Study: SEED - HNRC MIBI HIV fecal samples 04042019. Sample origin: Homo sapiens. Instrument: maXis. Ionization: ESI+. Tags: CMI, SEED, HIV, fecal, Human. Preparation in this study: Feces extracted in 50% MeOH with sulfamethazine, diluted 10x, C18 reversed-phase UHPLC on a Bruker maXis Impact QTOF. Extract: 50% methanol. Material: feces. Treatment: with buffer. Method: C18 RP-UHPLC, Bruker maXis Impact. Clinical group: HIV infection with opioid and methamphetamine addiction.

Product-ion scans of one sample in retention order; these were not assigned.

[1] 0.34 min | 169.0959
Peak m/z,rel. int.
68.027,103
85.053,298
94.065,17
96.045,64
97.081,14
107.074,17
110.048,301
111.048,17
121.081,22
122.062,35
123.071,28
127.074,639
128.074,38
152.069,1000
153.069,44

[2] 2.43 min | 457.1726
Peak m/z,rel. int.
129.104,119
137.074,49
261.131,80
307.085,73
325.097,91
349.184,514
350.190,58
351.121,64
369.123,116
413.146,104
457.171,1000

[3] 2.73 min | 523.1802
Peak m/z,rel. int.
84.082,25
86.098,18
129.103,67
187.142,17
523.181,1000

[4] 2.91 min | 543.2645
Peak m/z,rel. int.
70.067,145
110.073,279
129.103,34
164.118,25
167.095,27
182.083,28
195.090,110
215.140,35
233.127,30
237.135,63
279.135,1000
280.137,170
281.138,33
302.098,30
306.119,28
318.193,31
322.155,28
324.132,59
336.206,198
337.209,38
393.224,50
439.160,197
440.163,49
472.206,33
482.199,55
510.197,97
511.201,38
522.266,60

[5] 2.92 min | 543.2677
Peak m/z,rel. int.
70.067,178
110.073,358
129.105,42
136.077,30
167.095,53
171.150,40
182.082,29
195.088,137
233.129,30
237.136,63
279.135,1000
280.139,149
296.132,40
302.100,39
306.122,37
318.196,50
324.133,78
336.204,271
337.207,63
373.136,29
393.226,45
439.159,206
440.161,50
456.184,39
482.200,56
510.197,125
511.207,37
522.266,52

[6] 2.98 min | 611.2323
Peak m/z,rel. int.
136.076,14
173.129,9
187.108,8
201.121,21
280.140,8
288.152,10
591.249,53
592.269,8
611.231,1000

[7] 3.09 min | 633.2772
Peak m/z,rel. int.
70.067,55
86.100,57
129.103,36
187.142,40
201.127,36
203.103,47
215.140,49
217.099,44
228.130,35
287.149,43
307.083,118
325.094,63
350.179,45
351.111,97
376.201,34
393.210,46
395.134,41
419.221,51
431.217,41
439.154,58
481.257,56
483.189,35
507.281,38
525.291,216
526.292,61
633.277,1000

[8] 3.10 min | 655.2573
Peak m/z,rel. int.
110.074,32
129.105,38
136.076,21
155.084,14
187.142,15
229.117,12
255.143,14
316.139,13
430.208,11
548.267,12
622.024,26
634.280,13
635.278,82
636.282,29
655.258,1000

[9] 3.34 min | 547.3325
Peak m/z,rel. int.
73.066,20
84.083,28
86.098,29
87.047,80
89.061,745
90.065,46
110.074,25
117.092,24
120.081,23
129.103,144
130.107,23
131.071,43
133.087,1000
134.091,75
136.078,32
155.117,29
157.099,22
159.096,27
175.100,40
177.113,258
178.114,29
183.114,22
200.138,40
201.124,20
215.140,19
221.135,28
227.125,22
230.154,20

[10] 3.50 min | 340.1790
Peak m/z,rel. int.
84.085,199
89.062,1000
133.086,723
134.091,145
136.078,145
144.078,149
163.027,138
164.073,254
165.048,144
177.117,240
189.045,194
207.056,170
218.115,133
221.132,130
233.072,261
243.121,183
251.079,221
277.102,303
315.657,138
321.125,332
337.672,325
340.177,716

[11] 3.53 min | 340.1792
Peak m/z,rel. int.
83.010,547
89.059,894
133.087,806
163.033,771
191.113,477
340.175,1000

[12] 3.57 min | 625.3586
Peak m/z,rel. int.
187.146,30
289.944,11
331.954,15
393.970,26
413.977,16
415.975,18
455.988,21
457.981,10
475.994,25
477.991,49
540.006,132
541.010,26
558.019,44
622.029,1000
623.031,260

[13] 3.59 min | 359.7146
Peak m/z,rel. int.
73.031,91
86.099,174
89.061,900
133.087,1000
134.091,62
144.080,143
145.019,63
161.064,67
163.030,61
174.074,116
177.114,370
183.081,117
189.045,102
196.087,92
199.180,61
207.055,211
218.100,113
221.141,59
233.069,210
240.110,62
249.119,59
251.080,95
277.098,140
315.158,82
321.124,59
337.168,149

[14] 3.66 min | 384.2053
Peak m/z,rel. int.
84.083,10
86.098,11
87.044,10
89.061,233
111.044,21
117.092,13
122.066,10
133.087,143
134.091,13
144.078,25
163.027,13
166.092,10
177.113,79
189.042,14
221.139,23
233.072,25
251.077,16
260.126,10
261.132,15
277.086,10
287.145,13
331.171,25
375.203,15
381.196,10
381.699,33
382.202,18
382.702,11
384.205,1000

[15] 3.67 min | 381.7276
Peak m/z,rel. int.
73.032,77
89.062,844
90.065,86
124.084,84
133.087,1000
144.078,140
145.017,57
161.064,71
163.030,64
177.113,434
189.045,141
196.088,63
207.057,103
215.089,69
218.101,90
221.139,89
233.071,226
240.110,57
251.085,94
262.124,73
277.099,74
287.149,66
303.139,52
337.168,57
347.139,53
359.184,109
359.684,54

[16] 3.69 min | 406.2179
Peak m/z,rel. int.
87.047,6
89.061,106
90.066,6
131.071,6
133.087,137
134.090,12
144.078,43
166.093,14
174.074,9
177.113,64
189.045,9
207.056,11
217.107,10
221.138,16
233.070,6
277.091,10
287.152,15
331.176,12
347.168,7
375.196,9
381.193,6
381.696,10
391.197,11
393.216,6
403.208,23
403.710,41
404.205,8
406.218,1000

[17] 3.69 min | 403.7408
Peak m/z,rel. int.
80.058,45
87.045,43
89.061,977
102.069,61
124.082,57
133.087,1000
134.090,104
144.078,228
161.065,68
166.088,68
174.077,46
175.097,56
177.114,608
189.044,55
218.100,57
221.141,82
233.072,108
240.113,58
249.119,49
251.079,51
261.133,50
277.097,81
287.149,51
331.172,68
375.199,68
381.197,64
391.191,84

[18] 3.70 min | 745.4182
Peak m/z,rel. int.
84.082,129
86.098,142
120.082,184
129.105,138
132.104,95
136.079,94
143.119,64
165.058,52
186.088,63
186.130,57
203.139,48
216.100,54
226.122,84
228.134,52
229.160,69
233.148,58
270.104,49
633.315,48
745.423,1000

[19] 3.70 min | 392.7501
Peak m/z,rel. int.
73.031,138
80.056,142
87.046,122
89.061,1000
90.064,61
102.069,163
115.078,17
120.084,67
124.082,165
129.105,19
133.087,896
134.092,47
144.079,47
146.095,56
155.101,19
175.100,22
177.114,331
178.119,40
217.104,24
219.124,17
221.139,50
222.145,18
243.121,22
287.143,49
305.156,20
331.172,35
347.169,45
391.195,43

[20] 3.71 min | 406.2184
Peak m/z,rel. int.
89.061,173
131.073,8
133.087,140
134.090,13
144.079,44
145.018,7
166.093,9
174.076,8
177.113,95
189.044,12
196.086,11
199.095,10
207.056,11
217.108,15
218.101,10
221.140,24
233.073,15
277.095,11
287.148,17
303.144,8
321.124,9
331.174,14
375.198,7
391.193,10
403.212,19
403.710,45
404.214,10
406.218,1000

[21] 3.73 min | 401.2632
Peak m/z,rel. int.
73.032,59
80.056,78
87.048,50
89.062,833
90.065,84
102.068,133
124.080,142
129.105,50
131.073,52
133.087,1000
144.078,212
177.114,460
189.047,71
199.095,73
207.058,98
218.102,83
221.140,79
233.070,125
240.106,60
251.081,143
277.096,167
303.136,51
321.130,75
347.165,78
365.144,51
375.196,55
381.194,110
381.696,56

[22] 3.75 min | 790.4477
Peak m/z,rel. int.
72.083,70
101.072,57
120.081,87
129.105,112
136.074,59
201.124,74
271.076,74
315.136,70
340.199,59
398.153,59
423.255,91
790.448,1000

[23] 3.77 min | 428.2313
Peak m/z,rel. int.
87.046,10
89.062,128
131.073,12
133.087,137
134.092,8
144.078,39
166.091,16
177.113,90
178.117,12
199.098,8
221.140,15
233.070,16
240.116,10
243.124,7
251.082,9
277.097,14
287.148,10
331.174,8
375.199,9
391.193,7
403.207,11
403.709,7
419.223,7
425.221,51
425.724,38
426.223,9
428.231,1000

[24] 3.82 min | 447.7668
Peak m/z,rel. int.
73.030,45
80.056,43
87.046,48
89.061,724
90.066,51
102.069,70
124.081,118
131.071,73
133.087,1000
134.092,85
144.078,222
155.100,41
166.091,107
177.113,531
178.117,37
188.105,32
189.045,35
207.055,38
221.139,115
233.071,73
240.112,38
277.099,61
287.149,32
305.159,38
331.175,37
425.224,64
435.220,45

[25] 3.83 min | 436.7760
Peak m/z,rel. int.
73.031,120
80.057,62
87.045,142
89.062,966
90.065,71
102.069,167
111.075,44
113.061,22
117.093,25
124.082,132
131.071,55
133.087,1000
134.091,110
144.080,111
146.095,29
155.099,70
166.094,31
175.098,25
177.114,370
178.117,25
195.122,25
221.138,47
331.175,23
347.168,30
375.203,21
391.189,40
419.218,25
435.223,43

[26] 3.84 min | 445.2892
Peak m/z,rel. int.
80.056,54
87.046,75
89.061,830
102.069,116
124.082,49
131.071,86
133.087,1000
134.091,71
144.079,286
166.091,76
175.098,37
177.114,512
178.118,45
188.104,41
196.087,39
218.100,65
221.142,98
233.073,67
240.111,47
277.094,44
331.178,37
375.200,41
391.188,37
419.224,44
425.219,38
425.727,61
435.216,58
437.232,47

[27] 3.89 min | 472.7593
Peak m/z,rel. int.
89.062,119
131.072,11
133.087,167
134.090,12
144.078,53
166.091,30
177.114,93
178.119,11
221.139,33
469.751,27
470.250,25
472.759,1000

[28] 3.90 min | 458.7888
Peak m/z,rel. int.
80.056,80
87.046,48
89.061,1000
102.070,148
111.077,45
124.082,67
131.070,46
133.087,800
134.093,72
138.092,57
166.088,52
176.079,45
177.114,607
221.140,51
282.148,47
306.140,46
347.171,50
435.211,45

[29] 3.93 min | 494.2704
Peak m/z,rel. int.
89.062,70
133.087,78
144.078,32
166.092,16
177.113,48
188.104,6
199.095,6
221.139,15
287.150,5
331.173,6
491.262,25
491.766,16
492.265,6
494.270,1000

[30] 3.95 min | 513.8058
Peak m/z,rel. int.
80.056,49
89.062,857
90.064,43
102.068,48
124.082,90
131.071,81
133.087,1000
134.090,85
144.079,340
146.094,37
166.091,171
175.098,43
177.113,660
178.118,63
188.104,74
210.117,34
221.139,167
265.165,61
419.227,34
435.221,52

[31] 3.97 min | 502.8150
Peak m/z,rel. int.
73.031,21
80.056,60
87.046,80
89.061,826
90.065,26
102.069,123
111.074,22
117.094,24
120.081,21
124.082,132
131.072,41
133.087,1000
134.090,55
144.079,107
146.094,30
155.100,70
166.091,73
175.098,34
177.113,428
178.116,43
199.095,16
221.139,113
331.173,19
347.169,25
393.206,23
419.225,20
435.221,27
479.241,31

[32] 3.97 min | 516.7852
Peak m/z,rel. int.
89.062,90
131.072,10
133.087,125
144.078,58
166.091,30
177.113,74
221.139,21
513.777,21
516.785,1000

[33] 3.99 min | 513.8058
Peak m/z,rel. int.
73.031,47
80.057,58
87.046,44
89.061,758
90.064,33
102.069,140
124.082,140
131.071,35
133.087,1000
134.088,31
144.078,311
146.096,49
155.100,81
166.091,153
175.099,40
177.114,463
178.116,50
188.104,50
221.140,153
222.142,35
479.246,32

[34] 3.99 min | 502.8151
Peak m/z,rel. int.
73.030,47
73.068,25
80.057,53
87.046,87
89.061,846
90.066,67
102.069,106
113.062,28
120.083,28
122.065,25
124.082,169
129.102,33
131.072,72
133.087,1000
134.090,101
144.078,134
146.096,55
155.104,68
166.090,32
177.114,395
178.116,56
199.097,42
221.140,104
287.155,46
331.173,34
375.197,26
391.197,29
435.212,48

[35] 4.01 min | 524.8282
Peak m/z,rel. int.
73.030,48
80.056,51
87.046,71
89.061,771
90.065,18
102.069,108
117.092,24
124.083,125
131.071,42
133.087,1000
134.090,47
144.078,160
146.095,66
155.101,76
166.091,58
175.096,19
177.113,453
178.116,44
188.104,23
199.122,19
221.139,95
261.130,20
287.148,22
331.174,32
375.200,26
435.222,24
479.245,20
523.270,33

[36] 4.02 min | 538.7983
Peak m/z,rel. int.
89.061,75
133.087,131
144.078,60
166.092,30
177.113,77
188.105,13
221.140,22
535.789,19
536.289,12
538.798,1000

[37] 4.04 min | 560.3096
Peak m/z,rel. int.
89.061,37
133.087,60
144.078,40
166.091,20
177.114,42
188.104,9
221.139,17
557.300,17
557.804,9
558.300,5
560.309,1000

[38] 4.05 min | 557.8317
Peak m/z,rel. int.
87.046,50
89.061,663
90.064,42
102.069,60
124.082,70
131.071,56
133.087,1000
134.089,71
144.078,412
146.095,31
155.101,49
166.091,232
175.097,36
177.113,562
178.118,49
188.104,126
210.117,32
221.140,187
265.166,47
287.149,29
391.196,30
435.222,37

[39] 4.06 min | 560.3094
Peak m/z,rel. int.
89.061,61
133.087,67
134.091,6
144.078,34
166.091,22
177.113,40
178.117,8
188.106,13
221.139,15
557.300,18
557.804,9
560.309,1000

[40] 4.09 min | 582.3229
Peak m/z,rel. int.
89.061,47
133.087,61
134.091,7
144.078,41
166.091,26
177.113,41
178.117,5
188.104,11
210.118,6
221.141,13
579.313,16
579.818,11
580.317,6
582.322,1000

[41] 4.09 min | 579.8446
Peak m/z,rel. int.
80.057,30
87.046,77
89.061,549
90.065,30
102.069,61
124.082,56
131.071,44
133.087,1000
134.091,68
144.078,377
146.096,41
155.101,43
166.091,299
175.097,79
177.113,598
178.117,52
188.105,152
210.118,51
221.140,188
265.164,50
287.146,33
331.175,31
375.200,35
523.274,32

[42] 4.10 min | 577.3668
Peak m/z,rel. int.
73.030,28
87.046,47
89.061,612
90.064,32
102.069,72
117.092,33
124.082,53
131.073,39
133.087,1000
134.090,62
144.079,370
155.101,95
166.092,272
175.096,55
177.113,470
178.117,36
188.104,110
199.125,27
219.126,25
221.140,158
265.167,47
331.174,27
375.201,25
393.211,24
479.244,29
523.275,30
569.311,46

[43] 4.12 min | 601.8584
Peak m/z,rel. int.
87.046,47
89.061,741
90.065,55
102.069,54
124.082,73
133.087,1000
134.091,62
144.078,390
146.096,37
155.101,66
166.092,304
175.097,44
177.114,589
178.117,51
188.104,142
210.117,56
221.139,161
232.132,36
265.165,39
287.145,36
309.191,39
479.249,39

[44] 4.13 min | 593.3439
Peak m/z,rel. int.
87.046,16
89.062,133
102.069,24
124.083,17
133.087,203
134.089,19
144.079,48
155.101,11
166.091,29
177.114,113
221.139,29
271.146,19
285.159,14
325.159,13
343.167,630
344.174,1000
345.178,203
346.178,29
466.233,28
467.241,23
468.250,226
469.257,199
470.262,57
471.265,15
591.319,33

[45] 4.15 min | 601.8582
Peak m/z,rel. int.
80.056,59
87.046,72
89.061,701
102.069,120
124.082,166
131.072,89
133.087,1000
134.091,33
144.078,306
146.096,59
155.101,54
166.092,266
175.098,44
177.114,383
188.105,78
210.118,61
221.140,153
346.185,61
347.190,120
348.190,74
349.188,33
471.273,42
472.272,155
473.273,170
474.278,39
523.275,37
598.361,181
599.359,128

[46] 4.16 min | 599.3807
Peak m/z,rel. int.
126.093,25
166.088,48
167.091,18
180.103,22
181.107,10
303.172,12
304.174,13
344.173,12
345.182,364
346.186,442
347.188,72
470.266,312
471.269,1000
472.272,218
473.274,30
595.349,22
596.352,832
597.355,285

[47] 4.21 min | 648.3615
Peak m/z,rel. int.
87.048,7
89.062,67
90.064,9
102.070,10
124.081,15
129.102,12
133.087,131
134.092,8
144.078,86
166.091,55
177.113,80
178.117,8
188.104,19
210.118,24
221.143,25
265.161,11
343.165,12
492.249,7
595.336,10
613.342,10
617.335,12
645.362,15
645.860,23
646.354,11
648.362,1000

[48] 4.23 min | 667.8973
Peak m/z,rel. int.
80.056,49
87.047,54
89.062,446
90.064,46
102.070,67
117.092,42
120.083,38
124.082,72
131.073,70
133.087,1000
134.090,81
136.078,35
144.078,368
155.099,59
166.091,262
177.114,483
188.104,126
199.122,36
210.118,60
221.141,197
232.131,53
265.163,110
463.248,34
525.280,45

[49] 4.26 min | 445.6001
Peak m/z,rel. int.
73.029,12
89.062,40
100.078,12
128.072,151
133.087,28
140.109,11
156.103,18
158.120,12
161.134,38
255.215,18
273.224,33
430.332,1000
431.336,176
432.344,15

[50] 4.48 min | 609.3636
Peak m/z,rel. int.
86.097,26
129.102,24
166.090,45
180.103,60
194.081,23
303.173,20
317.152,39
317.192,20
319.166,325
320.172,50
341.202,17
357.181,35
358.190,175
359.198,709
360.202,164
361.199,36
482.264,28
483.273,32
484.169,22
484.280,1000
485.283,383
486.286,74
570.777,19
607.343,21
609.365,949

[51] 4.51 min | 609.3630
Peak m/z,rel. int.
83.086,54
84.083,59
129.102,107
136.076,57
166.089,62
177.111,57
180.105,76
194.082,172
316.135,55
317.150,148
319.165,300
320.178,65
359.200,469
360.200,159
361.210,55
484.280,1000
485.289,273
486.286,78
609.362,661
